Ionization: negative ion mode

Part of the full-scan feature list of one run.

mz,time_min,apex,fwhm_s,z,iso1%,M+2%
509.061,3.94,4.2e2,3,1,17,25
873.173,3.94,3.2e2,3,1,36,46
480.080,3.94,3.0e2,3,-,-,-
493.066,3.94,2.8e2,4,-,-,-
861.181,3.94,1.3e2,5,-,-,-
481.065,3.95,5.0e2,5,-,-,-
575.991,3.95,2.7e2,4,-,-,-
525.059,3.95,1.1e2,4,-,-,-
507.132,3.95,8.4e1,4,-,-,-
483.066,3.96,9.0e1,6,-,-,-
389.128,3.97,1.7e2,4,-,-,-
551.183,3.97,1.3e2,7,-,-,-
385.113,3.98,1.8e3,3,-,-,-
223.064,3.98,4.0e2,4,-,-,-
484.039,3.98,2.6e2,3,-,-,-
824.156,3.98,2.0e2,3,1,61,-
610.160,3.98,1.5e2,4,-,-,-
577.163,3.98,1.0e2,4,1,32,-
190.032,3.98,9.7e1,2,-,-,-
755.208,3.99,1.6e3,3,1,38,13
386.123,3.99,4.6e2,3,-,-,-
205.053,3.99,4.2e2,3,1,14,-
247.067,3.99,1.8e2,3,-,-,-
681.247,4.00,4.4e2,3,1,34,-
519.193,4.00,4.2e2,3,1,29,-
357.138,4.00,1.3e2,2,-,-,-
667.193,4.02,2.2e2,4,1,31,-
484.109,4.02,1.4e2,3,-,-,-
797.332,4.02,9.8e1,4,-,-,-
431.197,4.03,5.3e2,3,1,25,-
433.213,4.03,3.8e2,3,1,26,-
485.115,4.03,1.1e2,4,-,-,-
385.193,4.03,3.4e2,2,-,-,-
193.055,4.03,8.8e1,4,-,-,-
389.130,4.04,1.6e2,4,-,-,-
369.087,4.05,5.4e2,3,-,-,-
755.211,4.12,2.3e2,3,1,36,15
533.168,4.13,1.2e2,4,1,40,-
1342.349,4.15,4.9e2,4,1,53,18
1341.353,4.16,8.4e2,4,1,66,32
825.254,4.16,6.6e2,3,1,36,15
648.166,4.16,6.6e2,4,2,63,-
567.141,4.16,1.0e2,4,2,72,-
1359.361,4.17,1.3e2,4,1,73,-
657.173,4.17,1.0e2,4,2,65,-
369.089,4.18,3.2e2,3,1,16,-
352.110,4.18,1.5e2,3,-,-,-
460.139,4.18,1.5e2,4,1,20,-
659.130,4.20,1.1e2,4,-,-,-
513.211,4.21,1.4e2,4,1,27,-
593.149,4.27,4.3e3,3,-,-,-
594.160,4.27,1.4e3,4,1,28,-
692.076,4.27,2.1e2,4,-,-,-
693.082,4.27,1.9e2,3,1,27,19
646.070,4.27,1.4e2,4,-,-,-
647.071,4.27,9.8e1,3,-,-,-
825.254,4.28,9.8e1,3,1,30,-
402.095,4.29,2.4e2,4,1,21,17
915.290,4.29,1.1e2,3,-,-,-
420.042,4.30,1.1e2,4,-,-,-
1249.319,4.30,1.0e2,3,-,-,-
1359.367,4.32,1.9e2,3,1,66,31
581.197,4.32,9.9e1,2,-,-,-
535.198,4.33,1.4e2,4,-,-,-
436.078,4.36,5.6e2,3,1,22,-
591.177,4.37,1.7e2,4,1,31,-
753.228,4.38,9.5e2,4,1,38,14
475.177,4.40,1.6e2,5,-,-,-
697.202,4.41,9.1e1,4,-,-,-
402.096,4.42,2.8e2,4,-,-,-
521.209,4.44,1.2e2,3,-,-,-
797.332,4.48,1.1e2,3,1,49,-
480.072,4.52,9.8e2,4,1,28,14
543.068,4.52,1.1e2,3,1,23,-
477.049,4.53,4.4e3,2,-,-,-
448.074,4.53,2.1e3,3,1,29,24
478.066,4.53,1.7e3,5,-,-,-
447.056,4.53,1.3e3,4,-,-,-
479.067,4.53,1.2e3,4,-,-,-
575.986,4.53,2.3e2,4,1,34,18
509.060,4.53,2.2e2,3,1,22,22
955.146,4.53,1.5e2,3,1,47,33
1008.059,4.53,1.4e2,3,1,51,-
979.095,4.54,1.1e2,2,-,-,-
547.997,4.54,8.9e1,4,-,-,-
464.076,4.55,6.2e2,4,-,-,-
739.214,4.55,1.3e2,3,1,39,-
466.074,4.55,1.2e2,4,-,-,-
431.196,4.58,4.6e2,3,1,25,-
753.231,4.58,2.4e2,4,1,42,-
675.127,4.61,1.3e2,2,-,-,-
578.164,4.62,2.9e3,4,1,28,6
1155.334,4.62,5.5e2,2,1,58,-
676.082,4.62,5.3e2,4,-,-,-
677.087,4.62,4.6e2,4,1,35,-
640.162,4.62,1.4e2,3,1,29,-
645.153,4.63,8.7e1,4,-,-,-
630.074,4.63,8.3e1,4,-,-,-
385.119,4.66,3.0e2,4,1,23,-
565.197,4.67,4.3e2,4,-,-,-
267.074,4.67,8.6e1,4,-,-,-
329.143,4.69,2.6e2,3,1,20,-
620.123,4.69,1.0e2,4,-,-,-
521.208,4.70,3.2e2,3,1,31,7
359.154,4.70,1.3e2,3,-,-,-
717.281,4.70,1.2e2,4,1,39,-
781.303,4.72,1.0e2,3,1,40,-
533.171,4.79,2.0e2,4,1,25,-
353.108,4.79,9.8e1,3,-,-,-
341.123,4.80,9.3e2,3,-,-,-
342.131,4.80,2.1e2,3,-,-,-
594.101,4.81,5.4e2,5,1,28,15
389.131,4.81,2.2e2,4,-,-,-
594.097,4.82,4.1e2,3,1,37,19
665.168,4.83,8.8e1,4,2,64,-
1375.360,4.85,1.0e2,3,1,74,-
483.998,4.89,3.0e2,7,-,-,-
505.140,4.89,1.5e2,3,1,20,-
422.003,4.90,8.3e1,4,-,-,-
732.066,4.90,3.1e3,4,1,63,20
439.002,4.90,5.6e2,5,1,31,12
179.073,4.90,5.2e2,5,-,-,-
1073.162,4.90,2.9e2,3,1,42,56
149.027,4.90,2.1e2,5,1,14,-
165.057,4.90,2.0e2,5,-,-,-
309.110,4.90,1.2e2,4,-,-,-
209.048,4.90,1.2e2,5,-,-,-
729.079,4.90,9.9e1,3,-,-,-
166.067,4.90,9.3e1,4,-,-,-
677.138,4.91,4.1e3,4,1,37,-
679.153,4.91,1.2e3,3,1,33,10
164.045,4.91,1.1e3,5,-,-,-
224.069,4.91,1.0e3,5,-,-,-
703.115,4.91,7.0e2,5,1,37,11
208.038,4.91,6.1e2,4,-,-,-
223.519,4.91,5.3e2,3,-,-,-
115.005,4.91,4.6e2,4,1,6,-
701.131,4.91,3.8e2,4,-,-,-
222.057,4.91,3.1e2,4,-,-,-
225.066,4.91,2.6e2,4,-,-,-
401.130,4.91,2.4e2,5,-,-,-
649.183,4.91,2.0e2,4,1,47,12
702.126,4.91,1.7e2,3,-,-,-
737.072,4.91,1.4e2,5,1,43,-
717.102,4.91,1.3e2,6,-,-,-
338.073,4.91,1.2e2,4,-,-,-
665.140,4.91,1.1e2,5,-,-,-
807.316,4.91,1.1e2,4,-,-,-
147.048,4.91,1.1e2,5,-,-,-
163.044,4.91,1.1e2,4,-,-,-
1057.180,4.91,9.2e1,4,1,57,-
339.076,4.92,1.6e3,4,1,25,-
133.016,4.92,1.1e3,4,-,-,-
427.106,4.92,7.0e2,5,-,-,-
730.059,4.92,6.7e2,5,1,73,-
517.141,4.92,3.2e2,4,1,29,-
561.132,4.92,2.2e2,3,1,34,-
711.146,4.92,1.7e2,4,1,41,-
428.115,4.92,1.6e2,6,1,31,-
239.064,4.92,1.1e2,5,-,-,-
1071.147,4.93,1.8e2,5,1,79,-
445.117,4.93,1.5e2,9,-,-,-
577.164,4.96,4.4e2,4,1,32,-
492.066,4.97,1.4e3,4,1,24,17
577.159,4.97,3.7e2,3,1,38,-
653.179,4.97,2.2e2,3,1,36,-
223.055,4.99,1.4e3,3,-,-,-
533.175,4.99,1.4e2,4,-,-,-
819.242,5.00,3.0e2,6,1,38,14
701.120,5.00,1.6e2,5,-,-,-
421.997,5.00,8.8e1,5,-,-,-
420.992,5.00,8.7e1,4,-,-,-
494.083,5.04,2.7e2,4,1,24,-
357.142,5.07,3.1e2,3,1,29,-
753.231,5.07,8.8e1,4,-,-,-
519.191,5.07,1.8e2,3,-,-,-
357.139,5.08,2.9e2,4,1,31,-
207.032,5.11,1.4e2,5,1,16,-
416.111,5.14,1.6e2,4,-,-,-
415.203,5.15,1.4e2,4,1,20,-
514.121,5.15,1.0e2,4,-,-,-
450.092,5.19,3.8e2,4,1,27,-
450.095,5.20,3.5e2,5,1,30,-
577.164,5.21,1.4e2,4,-,-,-
577.158,5.27,1.9e2,5,1,34,-
462.071,5.29,4.2e3,2,-,-,-
925.205,5.29,1.1e2,2,-,-,-
978.124,5.29,8.4e1,4,-,-,-
464.090,5.30,1.7e3,4,-,-,-
478.089,5.30,1.4e3,5,1,24,20
561.018,5.30,2.7e2,5,1,27,-
465.102,5.31,3.4e2,5,1,43,-
419.139,5.34,1.1e2,4,-,-,-
235.104,5.34,8.4e1,3,-,-,-
439.166,5.35,8.5e1,4,-,-,-
837.324,5.37,1.2e2,4,1,45,-
591.165,5.44,5.5e3,4,-,-,-
592.180,5.44,2.0e3,5,1,28,-
690.097,5.44,2.3e2,3,-,-,-
223.066,5.44,1.7e2,5,1,15,-
737.105,5.44,1.5e2,5,1,40,-
500.157,5.44,1.3e2,4,-,-,-
573.163,5.44,1.0e2,4,1,45,-
613.159,5.44,8.5e1,4,1,40,-
691.104,5.45,2.9e2,5,1,38,39
1236.272,5.45,1.7e2,3,1,116,65
573.169,5.45,1.0e2,5,1,44,-
508.099,5.56,1.3e2,5,-,-,-
225.118,5.68,9.1e1,5,-,-,-
508.102,5.73,1.2e2,5,-,-,-
775.323,5.74,8.6e1,5,-,-,-
591.167,5.76,5.1e3,6,-,-,-
592.179,5.76,2.0e3,5,1,27,6
736.098,5.76,5.1e2,4,1,36,16
367.108,5.76,2.5e2,5,1,25,-
223.065,5.76,2.4e2,5,-,-,-
1236.280,5.76,1.5e2,4,1,94,59
690.094,5.76,8.5e1,5,-,-,-
691.102,5.77,2.6e2,6,1,33,45
807.316,5.78,9.8e1,4,1,48,-
464.108,5.88,4.8e2,5,1,27,17
959.287,5.97,9.8e1,4,-,-,-
476.080,6.01,4.7e3,4,-,-,-
477.104,6.01,2.5e3,6,-,-,-
478.107,6.01,2.4e3,6,-,-,-
492.104,6.01,1.8e3,8,1,23,20
1006.147,6.01,1.9e2,4,1,46,43
575.033,6.02,4.5e2,6,1,29,21
479.121,6.02,4.0e2,6,-,-,-
476.634,6.02,3.3e2,4,-,-,-
476.769,6.02,1.4e2,3,-,-,-
476.444,6.02,1.3e2,3,-,-,-
975.218,6.02,1.1e2,6,-,-,-
547.041,6.02,9.3e1,7,-,-,-
977.209,6.02,9.1e1,5,-,-,-
529.028,6.02,8.9e1,7,-,-,-
955.231,6.02,8.9e1,5,1,39,-
953.226,6.03,1.8e2,3,-,-,-
495.115,6.06,8.9e1,6,-,-,-
591.174,6.21,9.7e2,9,1,33,10
592.177,6.22,3.1e2,10,1,31,-
519.323,6.29,1.5e2,6,1,31,-
530.094,8.96,2.6e2,12,1,35,7
675.367,10.08,9.3e1,26,-,-,-
485.287,13.18,9.6e1,37,-,-,-
485.289,13.40,9.8e1,22,-,-,-
685.488,14.69,9.9e1,41,-,-,-
619.263,15.12,2.6e2,7,1,45,-
395.266,15.23,2.3e2,7,1,33,-
707.474,15.27,1.0e2,36,-,-,-
199.857,15.29,1.2e2,32,-,-,-
591.267,15.36,3.4e2,7,1,45,15
200.861,15.39,9.4e1,9,-,-,-
685.487,15.44,1.3e2,5,-,-,-
395.263,15.44,8.4e1,13,-,-,-
116.928,15.51,4.5e2,126,-,-,-
479.377,15.54,1.4e2,7,-,-,-
479.384,15.58,1.3e2,3,-,-,-
199.856,15.58,1.2e2,41,-,-,-
117.931,15.60,1.2e2,74,-,-,-
479.374,15.61,9.3e1,5,-,-,-
707.480,15.64,9.7e1,18,-,-,-
627.450,15.66,1.4e2,12,-,-,-
381.283,15.66,9.6e1,6,-,-,-
685.490,15.69,1.4e2,24,-,-,-
628.456,15.69,8.5e1,6,-,-,-
200.861,15.70,1.2e2,16,-,-,-
707.472,15.83,9.1e1,7,-,-,-
409.280,15.86,1.4e2,5,-,-,-
1105.862,15.90,8.9e1,20,-,-,-
685.484,15.91,1.2e2,5,-,-,-
200.863,15.94,1.4e2,15,-,-,-
453.345,15.98,1.4e2,6,-,-,-
409.281,16.06,1.3e2,6,-,-,-
1119.881,16.08,9.8e1,3,-,-,-
200.862,16.17,1.5e2,33,-,-,-
199.856,16.21,1.0e2,10,-,-,-
481.337,16.22,2.0e2,4,-,-,-
655.515,16.25,1.5e2,13,1,59,18
655.280,16.35,1.7e2,4,-,-,-
673.263,16.35,9.1e1,3,-,-,-
605.281,16.36,2.2e3,4,1,43,13
653.268,16.36,4.5e2,4,1,49,-
637.271,16.36,4.2e2,4,1,47,22
636.259,16.36,1.9e2,4,-,-,-
669.264,16.36,1.8e2,4,1,55,-
635.258,16.36,1.3e2,4,-,-,-
621.270,16.36,1.1e2,3,-,-,-
687.273,16.36,1.1e2,3,-,-,-
1211.570,16.36,1.1e2,4,1,73,-
685.260,16.36,9.9e1,5,1,62,-
671.280,16.37,1.5e2,5,-,-,-
683.512,16.41,1.4e3,12,1,54,21
953.559,16.41,4.5e2,4,1,58,23
907.549,16.41,1.2e2,4,-,-,-
881.502,16.41,9.5e1,4,1,65,-
423.333,16.45,2.1e2,4,1,32,-
495.322,16.46,1.3e2,4,1,43,-
451.339,16.46,1.0e2,6,1,44,-
1121.881,16.52,9.1e1,15,-,-,-
574.446,16.54,3.0e2,14,-,-,-
613.470,16.56,1.2e2,10,1,53,-
572.433,16.58,2.7e3,16,1,42,-
575.450,16.58,9.0e1,8,-,-,-
451.320,16.60,2.5e3,4,-,-,-
452.331,16.60,9.9e2,4,1,22,-
711.508,16.60,1.2e2,5,-,-,-
467.360,16.63,2.6e2,5,1,37,-
467.357,16.63,2.5e2,5,1,39,-
711.505,16.63,1.1e2,6,-,-,-
903.702,16.65,8.8e1,7,-,-,-
465.343,16.69,1.1e2,45,-,-,-
671.514,16.84,8.7e1,4,-,-,-
805.634,16.85,8.4e1,16,1,66,-
1148.877,16.85,1.3e2,9,-,-,-
1122.875,16.85,9.9e1,7,-,-,-
901.682,16.86,6.6e2,23,1,69,30
669.519,16.86,9.8e1,3,-,-,-
951.785,16.86,8.8e1,19,1,69,-
887.700,16.87,2.5e2,26,1,72,37
467.348,16.88,8.9e1,8,-,-,-
698.521,16.89,1.0e2,6,-,-,-
437.344,16.92,1.2e3,4,1,34,8
805.630,16.92,8.4e1,6,1,64,-
1148.892,16.95,1.2e2,5,1,76,-
1149.866,16.96,8.8e1,6,-,-,-
112.988,16.98,1.6e2,92,-,-,-
792.504,17.00,4.5e3,4,1,27,7
719.442,17.00,1.5e3,4,1,45,14
679.410,17.00,1.2e3,4,1,40,-
745.495,17.00,6.5e2,4,1,50,17
685.386,17.00,6.4e2,4,1,44,14
1539.019,17.00,1.4e2,3,-,-,-
781.472,17.00,1.2e2,5,-,-,-
1492.001,17.00,1.1e2,3,1,100,-
639.379,17.01,2.4e2,4,1,44,-
808.491,17.01,2.0e2,6,1,62,20
571.388,17.02,1.5e2,3,-,-,-
873.683,17.04,1.3e2,12,-,-,-
999.816,17.04,1.3e2,20,-,-,-
805.622,17.04,8.7e1,9,-,-,-
1105.868,17.05,1.4e3,59,1,82,37
1119.870,17.05,9.7e2,59,1,88,44
981.589,17.05,6.6e2,7,1,59,20
1133.862,17.05,5.1e2,46,1,77,45
979.790,17.05,2.7e2,50,1,68,-
1147.877,17.05,2.6e2,59,1,86,51
585.372,17.05,1.9e2,4,1,56,-
903.694,17.05,1.9e2,5,-,-,-
888.699,17.05,1.7e2,10,-,-,-
935.588,17.05,1.5e2,7,1,68,-
965.801,17.05,1.3e2,25,1,70,32
1091.846,17.05,1.2e2,13,1,67,-
916.692,17.05,9.8e1,10,1,75,-
670.514,17.05,9.6e1,7,-,-,-
1161.891,17.05,9.3e1,24,1,78,54
831.617,17.05,9.2e1,4,-,-,-
1049.581,17.05,8.6e1,7,-,-,-
997.811,17.05,8.4e1,15,1,71,-
815.606,17.06,1.3e2,7,1,72,-
951.780,17.06,1.0e2,26,1,77,-
1033.777,17.06,9.2e1,8,-,-,-
565.269,17.06,8.6e1,3,-,-,-
685.513,17.06,8.5e1,5,-,-,-
465.326,17.07,3.8e3,2,-,-,-
466.340,17.07,1.8e3,4,1,26,5
100.934,17.07,3.2e2,170,-,-,-
909.530,17.08,1.5e2,11,-,-,-
479.321,17.10,1.1e3,3,1,37,11
677.421,17.12,1.1e2,2,1,48,-
869.500,17.12,1.0e2,7,-,-,-
699.509,17.12,2.9e2,7,1,56,-
697.518,17.16,3.2e2,7,1,50,-
859.596,17.16,1.0e2,9,-,-,-
685.500,17.16,8.4e1,3,-,-,-
571.386,17.17,1.5e2,4,-,-,-
481.336,17.17,1.4e2,7,-,-,-
805.633,17.18,8.9e1,10,-,-,-
451.355,17.20,1.4e3,4,1,37,9
599.385,17.20,1.1e2,4,1,48,-
1091.838,17.23,9.6e1,6,-,-,-
1149.879,17.26,1.1e2,9,1,49,46
480.353,17.27,1.4e2,3,-,-,-
669.528,17.32,1.5e3,7,1,49,15
527.451,17.34,1.6e2,11,1,43,-
1091.847,17.39,1.1e2,16,-,-,-
1101.840,17.40,8.6e1,39,1,70,-
683.508,17.41,1.9e2,13,1,57,-
915.689,17.43,1.0e2,8,-,-,-
793.519,17.45,4.1e2,4,1,45,-
697.523,17.45,4.0e2,5,1,48,-
697.517,17.45,3.8e2,10,1,51,25
685.505,17.48,9.7e1,13,-,-,-
685.495,17.49,8.4e1,5,-,-,-
707.440,17.50,3.3e2,4,1,57,-
683.503,17.50,1.9e2,5,-,-,-
819.531,17.50,2.0e3,3,1,49,-
747.477,17.50,4.7e2,3,1,42,16
667.416,17.50,1.2e2,3,1,43,-
713.425,17.51,2.3e2,4,1,43,-
